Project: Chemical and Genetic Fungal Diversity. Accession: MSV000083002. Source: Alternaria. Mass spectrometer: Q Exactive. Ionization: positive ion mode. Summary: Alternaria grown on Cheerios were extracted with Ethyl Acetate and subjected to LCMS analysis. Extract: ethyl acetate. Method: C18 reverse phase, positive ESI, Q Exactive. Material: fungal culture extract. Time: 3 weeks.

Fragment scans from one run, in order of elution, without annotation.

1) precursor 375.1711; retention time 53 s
mz:375.1725 h:3
mz:335.1662 h:4
mz:249.1063 h:35
mz:237.1060 h:7
mz:206.0823 h:3
mz:205.0803 h:100
mz:193.0812 h:3
mz:173.0541 h:2
mz:161.0540 h:18

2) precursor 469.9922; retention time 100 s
mz:469.9913 h:38
mz:426.0003 h:5
mz:408.9951 h:4
mz:407.9908 h:26
mz:364.0021 h:23
mz:346.9952 h:15
mz:345.9910 h:100
mz:320.0125 h:4
mz:236.9842 h:6
mz:218.9739 h:4

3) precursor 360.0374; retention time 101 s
mz:360.0370 h:100
mz:257.0889 h:10
mz:216.1225 h:4
mz:123.1170 h:4
mz:116.1066 h:14

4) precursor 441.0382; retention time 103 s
mz:441.0383 h:24
mz:380.0392 h:3
mz:379.0383 h:22
mz:336.0515 h:2
mz:335.0482 h:17
mz:318.0414 h:13
mz:317.0378 h:100
mz:102.0910 h:4

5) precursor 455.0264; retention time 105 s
mz:455.0287 h:3
mz:413.2657 h:2
mz:318.0862 h:2
mz:306.0293 h:3
mz:301.0207 h:9
mz:284.0150 h:2
mz:283.0114 h:50
mz:282.9804 h:2
mz:265.0008 h:20
mz:257.0327 h:16
mz:244.0274 h:2
mz:243.0060 h:2
mz:240.0246 h:3
mz:239.0222 h:61
mz:222.0135 h:4
mz:221.0117 h:100
mz:203.0015 h:27
mz:184.9909 h:2
mz:147.0439 h:2

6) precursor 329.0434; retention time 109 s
mz:306.0274 h:7
mz:301.0222 h:22
mz:288.9812 h:6
mz:288.0147 h:5
mz:284.0150 h:6
mz:283.1743 h:3
mz:283.0118 h:100
mz:282.8821 h:3
mz:265.0012 h:25
mz:264.8723 h:5
mz:257.0323 h:9
mz:246.9910 h:3
mz:240.0263 h:3
mz:239.0221 h:49
mz:226.9809 h:8
mz:222.0162 h:4
mz:221.0115 h:61
mz:203.0011 h:15
mz:184.9909 h:4
mz:149.0227 h:4
mz:109.1011 h:4
mz:95.0852 h:3
mz:89.0593 h:3

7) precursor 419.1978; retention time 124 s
mz:419.1976 h:6
mz:249.1063 h:100
mz:237.1064 h:17
mz:219.1965 h:5
mz:217.9941 h:5
mz:205.0806 h:90
mz:193.8043 h:5
mz:187.8093 h:4
mz:161.0544 h:7
mz:83.9937 h:4
mz:81.9572 h:4
mz:77.9098 h:4
mz:73.1077 h:4
mz:60.0069 h:4
mz:56.9228 h:4

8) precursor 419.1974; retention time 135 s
mz:419.2009 h:10
mz:250.1086 h:5
mz:249.1064 h:100
mz:237.1061 h:15
mz:205.0804 h:60
mz:193.0800 h:3
mz:161.0541 h:7

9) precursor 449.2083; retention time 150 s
mz:419.1984 h:23
mz:408.1110 h:4
mz:387.1712 h:100
mz:355.1444 h:6
mz:312.8250 h:3
mz:312.0674 h:4
mz:294.0578 h:5
mz:249.1067 h:82
mz:237.1063 h:24
mz:217.0806 h:12
mz:205.0801 h:93
mz:173.0545 h:37
mz:161.0547 h:5
mz:151.0726 h:3
mz:146.8755 h:3
mz:126.8259 h:3
mz:64.9105 h:3

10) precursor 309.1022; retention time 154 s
mz:309.0997 h:5
mz:287.0895 h:7
mz:286.0858 h:100
mz:268.0745 h:5
mz:263.1264 h:2
mz:258.0906 h:4
mz:242.0961 h:18
mz:235.0955 h:6
mz:217.0854 h:2
mz:123.0436 h:2

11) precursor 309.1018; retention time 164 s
mz:309.0997 h:7
mz:287.0891 h:7
mz:286.0858 h:100
mz:268.0748 h:5
mz:263.1270 h:4
mz:258.0907 h:3
mz:242.0961 h:17
mz:221.1165 h:3
mz:123.0800 h:2
mz:98.0962 h:5

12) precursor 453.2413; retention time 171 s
mz:369.1082 h:3
mz:286.0348 h:6
mz:271.1513 h:2
mz:239.1246 h:4
mz:227.1245 h:18
mz:220.0633 h:3
mz:197.1141 h:9
mz:196.1015 h:2
mz:195.0984 h:56
mz:165.0879 h:53
mz:163.0722 h:6
mz:152.0769 h:3
mz:151.0723 h:100

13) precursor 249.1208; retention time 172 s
mz:209.0974 h:5
mz:208.0938 h:100
mz:166.0858 h:3
mz:162.0908 h:3
mz:125.0206 h:5
mz:124.0730 h:47
mz:121.1008 h:2
mz:120.0805 h:5
mz:107.0100 h:22

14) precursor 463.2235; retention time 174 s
mz:463.2236 h:37
mz:293.1324 h:2
mz:250.1092 h:5
mz:249.1064 h:100
mz:237.1064 h:13
mz:205.0803 h:19

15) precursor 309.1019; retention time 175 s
mz:309.1005 h:8
mz:287.0891 h:7
mz:286.0857 h:100
mz:268.0744 h:5
mz:258.0909 h:3
mz:242.0961 h:18

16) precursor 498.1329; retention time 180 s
mz:498.1319 h:3
mz:455.1456 h:14
mz:454.1427 h:100
mz:452.1278 h:4
mz:427.1511 h:5
mz:426.1480 h:48
mz:425.1396 h:4
mz:412.1278 h:2
mz:411.1244 h:17
mz:398.0800 h:2
mz:397.0701 h:3
mz:395.1294 h:8
mz:383.1276 h:3
mz:370.0862 h:6
mz:369.0768 h:4

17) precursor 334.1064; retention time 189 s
mz:317.0811 h:2
mz:311.0921 h:7
mz:293.0818 h:18
mz:289.0804 h:4
mz:288.0752 h:48
mz:275.0685 h:3
mz:271.0680 h:6
mz:270.0643 h:100
mz:252.0533 h:13
mz:234.0424 h:6
mz:215.0693 h:2
mz:202.1074 h:2
mz:177.0066 h:12
mz:158.9960 h:8
mz:142.0293 h:3
mz:123.1165 h:3
mz:120.0572 h:5
mz:102.0898 h:3

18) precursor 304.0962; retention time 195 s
mz:281.0799 h:9
mz:276.0746 h:26
mz:260.0890 h:4
mz:259.0674 h:6
mz:258.0641 h:100
mz:240.0533 h:15
mz:222.0420 h:3
mz:197.0479 h:2
mz:113.0594 h:11

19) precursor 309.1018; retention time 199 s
mz:309.1001 h:9
mz:287.0891 h:7
mz:286.0858 h:100
mz:268.0741 h:5
mz:258.0911 h:3
mz:258.0640 h:6
mz:242.0961 h:18

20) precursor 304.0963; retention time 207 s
mz:281.0802 h:15
mz:276.0746 h:26
mz:272.0897 h:4
mz:263.0699 h:3
mz:259.0677 h:6
mz:258.0643 h:100
mz:257.0657 h:4
mz:240.0534 h:12
mz:222.0418 h:3
mz:215.0582 h:3
mz:113.0594 h:59
mz:69.0334 h:2

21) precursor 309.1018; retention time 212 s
mz:309.1004 h:10
mz:287.0889 h:7
mz:286.0857 h:100
mz:278.9915 h:2
mz:268.0743 h:5
mz:265.1102 h:2
mz:258.0901 h:3
mz:242.0960 h:19
mz:235.0958 h:5
mz:217.0855 h:2

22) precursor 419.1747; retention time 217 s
mz:419.1738 h:100
mz:401.2672 h:3
mz:401.1598 h:3
mz:383.2565 h:3
mz:378.0496 h:13
mz:377.0416 h:1
mz:365.2463 h:1
mz:364.1149 h:1
mz:363.1107 h:16
mz:362.1040 h:44
mz:360.0387 h:1
mz:345.0159 h:2
mz:324.1006 h:1
mz:264.1650 h:1
mz:177.0904 h:1
mz:151.1114 h:1
mz:133.1008 h:1
mz:121.1008 h:1
mz:119.0853 h:1
mz:109.1009 h:1
mz:107.0853 h:1
mz:95.0853 h:2
mz:93.0696 h:1
mz:81.0706 h:2

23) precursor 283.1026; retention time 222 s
mz:283.1028 h:44
mz:278.0972 h:8
mz:261.0904 h:7
mz:260.0865 h:100
mz:259.0943 h:36
mz:258.0911 h:10
mz:255.1696 h:2
mz:242.0758 h:8
mz:241.1539 h:6
mz:238.1432 h:5
mz:237.0697 h:3
mz:223.1440 h:7
mz:222.1118 h:2
mz:219.1125 h:2
mz:219.0650 h:3
mz:209.0443 h:4
mz:205.1215 h:4
mz:204.0241 h:3
mz:186.0219 h:3
mz:178.0858 h:3
mz:177.0899 h:2
mz:168.1015 h:2
mz:165.0657 h:3
mz:145.1010 h:2
mz:125.0959 h:2
mz:111.0801 h:3
mz:109.1008 h:2
mz:107.0854 h:2
mz:97.1009 h:2
mz:95.0852 h:3
mz:87.0438 h:8
mz:83.0853 h:2
mz:81.0697 h:3
mz:69.0698 h:4
mz:57.0700 h:2

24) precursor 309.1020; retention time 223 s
mz:309.1010 h:10
mz:287.0890 h:7
mz:286.0858 h:100
mz:268.0746 h:5
mz:265.1087 h:3
mz:258.0905 h:4
mz:242.0961 h:19
mz:59.0493 h:4

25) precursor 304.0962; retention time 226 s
mz:281.0797 h:11
mz:276.0753 h:16
mz:275.0529 h:4
mz:274.9969 h:2
mz:262.1052 h:2
mz:259.0670 h:4
mz:258.0645 h:57
mz:257.0437 h:8
mz:240.0531 h:8
mz:232.0678 h:8
mz:231.0645 h:28
mz:203.0696 h:3
mz:190.0690 h:2
mz:172.0580 h:4
mz:171.0546 h:2
mz:145.1007 h:3
mz:136.0422 h:2
mz:114.0627 h:2
mz:113.0593 h:100
mz:69.0334 h:4

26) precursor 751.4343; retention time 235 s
mz:388.2164 h:14
mz:387.2130 h:100
mz:248.1697 h:3
mz:247.1662 h:32

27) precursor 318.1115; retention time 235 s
mz:295.0955 h:15
mz:290.0903 h:25
mz:277.0849 h:4
mz:273.0833 h:7
mz:272.0798 h:100
mz:259.1298 h:2
mz:254.0689 h:14
mz:236.0575 h:4
mz:229.0741 h:3
mz:211.0635 h:2
mz:148.0753 h:3

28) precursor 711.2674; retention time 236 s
mz:515.1661 h:10
mz:514.1623 h:45
mz:497.1596 h:4
mz:496.1534 h:49
mz:479.1459 h:4
mz:478.1409 h:20
mz:470.1719 h:7
mz:457.1421 h:21
mz:453.1657 h:12
mz:452.1635 h:77
mz:450.1481 h:10
mz:448.1288 h:3
mz:434.1530 h:8
mz:420.1777 h:18
mz:419.2304 h:4
mz:419.1745 h:100
mz:415.1824 h:8
mz:392.0632 h:8
mz:389.2190 h:4
mz:388.2159 h:6
mz:387.2129 h:65
mz:347.1557 h:18
mz:343.1496 h:4
mz:331.1623 h:3
mz:329.1455 h:10
mz:319.1511 h:18
mz:278.0488 h:7
mz:272.0803 h:7
mz:258.0911 h:39
mz:247.1666 h:19
mz:240.0818 h:3
mz:239.1240 h:9
mz:195.0983 h:22
mz:165.0880 h:10
mz:163.0234 h:8
mz:151.0722 h:9

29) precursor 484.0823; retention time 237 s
mz:484.0828 h:100
mz:480.1554 h:1
mz:467.1860 h:2
mz:466.1822 h:22
mz:466.0728 h:1
mz:457.1436 h:8
mz:456.1487 h:2
mz:455.1495 h:1
mz:440.1632 h:2
mz:439.1317 h:1
mz:426.1513 h:3
mz:425.0636 h:1
mz:424.0599 h:5
mz:423.1585 h:1
mz:422.1557 h:8
mz:419.1731 h:1
mz:413.0445 h:3
mz:412.0612 h:5
mz:395.0345 h:2
mz:382.1258 h:1
mz:351.0453 h:5
mz:335.0334 h:1
mz:331.0390 h:4
mz:323.0503 h:2
mz:303.0431 h:1
mz:278.0496 h:2
mz:201.1117 h:2
mz:199.1124 h:1
mz:198.1122 h:3
mz:180.0989 h:1
mz:170.0785 h:1
mz:113.0573 h:1

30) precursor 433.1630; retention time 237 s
mz:433.1632 h:75
mz:392.0654 h:3
mz:295.0955 h:8
mz:290.0903 h:28
mz:273.0833 h:7
mz:272.0799 h:100
mz:254.0690 h:14
mz:236.0574 h:4
mz:229.0743 h:5
mz:220.0937 h:2
mz:211.0635 h:3

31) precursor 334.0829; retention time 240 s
mz:334.0836 h:16
mz:311.0679 h:22
mz:294.0601 h:9
mz:293.0573 h:100
mz:289.0550 h:6
mz:288.0520 h:71
mz:271.0445 h:5
mz:270.0415 h:67
mz:252.0301 h:7
mz:234.1481 h:2
mz:177.0904 h:2
mz:176.9840 h:4
mz:158.9734 h:9
mz:130.0648 h:2

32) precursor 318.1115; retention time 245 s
mz:295.0957 h:12
mz:290.0903 h:29
mz:277.0841 h:2
mz:273.0833 h:6
mz:272.0799 h:100
mz:254.0691 h:14
mz:236.0577 h:3
mz:229.0740 h:3
mz:211.0634 h:2

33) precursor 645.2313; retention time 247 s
mz:449.1867 h:2
mz:449.1303 h:9
mz:448.1276 h:78
mz:419.1740 h:10
mz:393.0680 h:9
mz:392.0650 h:100
mz:374.0547 h:5
mz:350.0545 h:2
mz:345.0154 h:6
mz:336.0028 h:17
mz:334.9944 h:2
mz:278.9816 h:2

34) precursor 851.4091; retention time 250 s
mz:654.3058 h:4
mz:549.2674 h:5
mz:548.2644 h:32
mz:530.2532 h:2
mz:520.2692 h:3
mz:455.2248 h:2
mz:424.2003 h:3
mz:420.1772 h:15
mz:419.1741 h:100
mz:382.1538 h:3
mz:378.1228 h:2
mz:363.1842 h:4
mz:321.1014 h:4

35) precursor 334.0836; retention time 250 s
mz:334.0833 h:18
mz:317.0796 h:6
mz:311.0677 h:21
mz:294.0600 h:8
mz:293.0572 h:100
mz:289.0547 h:5
mz:288.0518 h:68
mz:271.0442 h:4
mz:270.0414 h:64
mz:252.0301 h:6
mz:176.9839 h:4
mz:161.0955 h:2
mz:158.9734 h:8

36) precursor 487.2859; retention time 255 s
mz:470.2776 h:16
mz:469.2743 h:100
mz:468.2778 h:13
mz:451.2636 h:6
mz:446.1319 h:4
mz:419.1747 h:2
mz:408.2599 h:4
mz:407.2566 h:19
mz:401.2117 h:8
mz:390.0701 h:6
mz:389.2460 h:10
mz:373.2168 h:9
mz:349.2150 h:4
mz:337.2151 h:4
mz:312.2028 h:3
mz:311.1994 h:17
mz:293.1889 h:3
mz:241.1578 h:2
mz:227.1424 h:2
mz:225.1266 h:2
mz:213.1268 h:2
mz:201.1265 h:2
mz:187.1113 h:4
mz:175.1111 h:4
mz:173.0956 h:5
mz:163.1111 h:4
mz:161.0956 h:5
mz:149.0956 h:3
mz:145.1009 h:3
mz:137.0958 h:2
mz:135.0799 h:3
mz:123.0800 h:9
mz:109.0646 h:2
mz:105.0695 h:2
mz:97.0645 h:3
mz:95.0853 h:3

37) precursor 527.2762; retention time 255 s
mz:527.2755 h:100
mz:509.2655 h:3
mz:485.1960 h:1
mz:482.1554 h:2
mz:481.1568 h:11
mz:480.1543 h:6
mz:463.1467 h:3
mz:462.1429 h:2
mz:445.1370 h:1
mz:426.0968 h:1
mz:425.0946 h:3
mz:424.0910 h:3
mz:421.0636 h:1
mz:419.2098 h:1
mz:407.0827 h:2
mz:406.0807 h:2
mz:401.1931 h:2
mz:389.0732 h:1
mz:215.1270 h:7
mz:198.1119 h:1

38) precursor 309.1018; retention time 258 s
mz:309.1005 h:14
mz:291.1956 h:4
mz:287.0891 h:7
mz:286.0857 h:100
mz:273.1842 h:4
mz:268.0743 h:6
mz:265.1103 h:2
mz:258.0906 h:4
mz:242.0961 h:18
mz:230.9817 h:5
mz:226.9509 h:3
mz:212.9714 h:4
mz:203.1063 h:2
mz:123.0799 h:3
mz:107.0853 h:2
mz:95.0853 h:3
mz:93.0696 h:2
mz:81.0697 h:3

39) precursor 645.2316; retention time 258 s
mz:449.1306 h:9
mz:448.1276 h:79
mz:393.0681 h:10
mz:392.0651 h:100
mz:374.0547 h:4
mz:350.0543 h:3
mz:345.0153 h:7
mz:336.0029 h:17
mz:334.9945 h:3
mz:278.9817 h:2

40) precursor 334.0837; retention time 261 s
mz:334.0836 h:20
mz:317.0803 h:6
mz:312.0704 h:2
mz:311.0679 h:23
mz:294.0604 h:9
mz:293.0574 h:100
mz:291.0641 h:3
mz:289.0553 h:6
mz:288.0521 h:78
mz:275.0694 h:3
mz:271.0444 h:5
mz:270.0416 h:72
mz:252.0304 h:7
mz:176.9841 h:5
mz:158.9735 h:10
